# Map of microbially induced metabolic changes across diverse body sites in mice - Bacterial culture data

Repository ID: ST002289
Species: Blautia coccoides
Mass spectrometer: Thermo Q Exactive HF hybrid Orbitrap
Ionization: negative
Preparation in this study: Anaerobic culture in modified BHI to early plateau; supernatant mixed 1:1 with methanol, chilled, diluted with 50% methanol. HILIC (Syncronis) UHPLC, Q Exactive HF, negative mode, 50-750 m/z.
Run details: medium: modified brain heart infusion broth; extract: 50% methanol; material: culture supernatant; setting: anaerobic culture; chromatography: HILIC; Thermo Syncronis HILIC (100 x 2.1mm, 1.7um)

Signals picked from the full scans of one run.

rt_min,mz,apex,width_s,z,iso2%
7.12,361.960,3.3e4,6,-,-
7.12,399.094,3.1e4,36,-,-
7.12,429.947,2.4e4,5,-,-
7.12,345.119,2.0e4,4,-,-
7.12,288.122,1.9e4,5,-,-
7.12,455.050,1.8e4,4,-,-
7.12,260.056,1.7e4,7,-,-
7.12,400.087,1.6e4,33,-,-
7.12,100.040,1.4e4,5,-,-
7.12,253.142,1.3e4,3,-,-
7.12,571.940,1.3e4,6,-,-
7.12,188.035,1.2e4,8,-,-
7.12,409.963,1.2e4,4,-,-
7.12,149.042,1.1e4,6,-,-
7.12,341.976,1.1e4,6,-,-
7.12,623.953,1.0e4,5,-,-
7.13,293.973,8.6e4,5,1,5
7.13,299.113,7.1e4,3,1,16
7.13,466.077,6.7e4,30,1,-
7.13,387.062,2.3e4,3,-,-
7.13,397.018,2.2e4,5,-,-
7.13,503.953,2.0e4,5,-,-
7.14,482.051,1.8e4,31,-,-
7.15,343.197,1.2e4,5,-,-
7.16,318.148,2.6e4,9,-,-
7.18,112.963,8.3e4,8,-,-
7.18,192.928,3.7e4,18,-,-
7.18,239.103,1.5e4,4,-,-
7.19,113.007,7.1e4,7,-,-
7.19,364.186,2.8e4,8,1,-
7.20,157.869,2.0e4,15,-,-
7.21,113.008,3.5e4,5,-,-
7.22,180.878,9.3e4,13,-,-
7.22,331.103,5.8e4,13,-,-
7.22,286.103,1.1e4,6,-,-
7.22,329.110,1.1e4,5,-,-
7.24,159.869,8.4e4,15,-,-
7.24,113.008,5.2e4,4,-,-
7.24,351.041,5.1e4,7,-,-
7.24,261.123,4.8e4,4,1,-
7.24,419.028,2.2e4,6,-,-
7.24,320.160,1.4e4,4,-,-
7.24,112.995,1.3e4,3,-,-
7.25,105.960,3.9e4,51,-,-
7.25,185.056,2.3e4,7,-,-
7.25,112.977,1.1e4,5,-,-
7.26,316.186,8.1e4,6,1,-
7.26,402.117,3.4e4,4,-,-
7.26,384.173,1.6e4,6,-,-
7.26,299.027,1.6e4,7,-,-
7.26,305.035,1.6e4,7,-,-
7.26,238.130,1.1e4,5,-,-
7.27,249.807,5.7e4,12,-,-
7.27,316.738,4.9e4,17,-,-
7.27,414.064,3.3e4,38,1,-
7.27,352.085,3.3e4,36,1,-
7.27,431.228,3.1e4,9,1,-
7.27,277.118,2.2e4,7,1,-
7.27,551.318,1.9e4,21,-,-
7.27,194.923,1.7e4,41,-,-
7.27,180.875,1.6e4,12,-,-
7.27,228.798,1.4e4,15,-,-
7.27,112.995,1.1e4,11,-,-
7.27,470.223,1.0e4,7,1,-
7.27,253.118,1.0e4,8,-,-
7.28,112.963,6.9e4,7,-,-
7.28,521.184,4.1e4,6,1,-
7.28,226.801,4.0e4,16,-,-
7.28,391.197,2.1e4,4,-,-
7.28,260.915,1.5e4,28,-,-
7.28,112.995,1.1e4,3,-,-
7.28,430.028,1.1e4,28,-,-
7.30,105.989,7.1e4,60,-,-
7.30,226.799,2.2e4,17,-,-
7.30,318.736,2.1e4,16,-,-
7.30,357.213,1.8e4,6,1,-
7.30,85.999,1.3e4,46,-,-
7.30,599.317,1.1e4,8,1,-
7.31,102.948,9.3e4,41,-,-
7.31,113.007,5.4e4,9,-,-
7.31,188.932,5.1e4,41,-,-
7.31,311.048,4.8e4,6,1,-
7.31,144.943,3.2e4,38,-,-
7.31,333.030,2.4e4,6,-,-
7.31,265.043,1.3e4,7,-,-
7.31,112.977,1.2e4,4,-,-
7.32,372.212,3.2e4,5,1,-
7.32,300.134,1.7e4,5,-,-
7.33,331.103,6.6e4,4,-,-
7.33,354.163,6.1e4,6,1,-
7.33,240.098,1.3e4,4,-,-
7.33,147.938,1.1e4,34,-,-
7.37,358.197,2.7e4,8,-,-
7.37,272.160,2.3e4,5,-,-
7.37,121.913,2.1e4,21,-,-
7.37,378.165,1.5e4,5,-,-
7.37,318.148,1.3e4,6,-,-
7.38,231.134,5.7e4,7,1,-
7.38,146.082,3.7e4,5,-,-
7.38,333.074,3.3e4,6,1,-
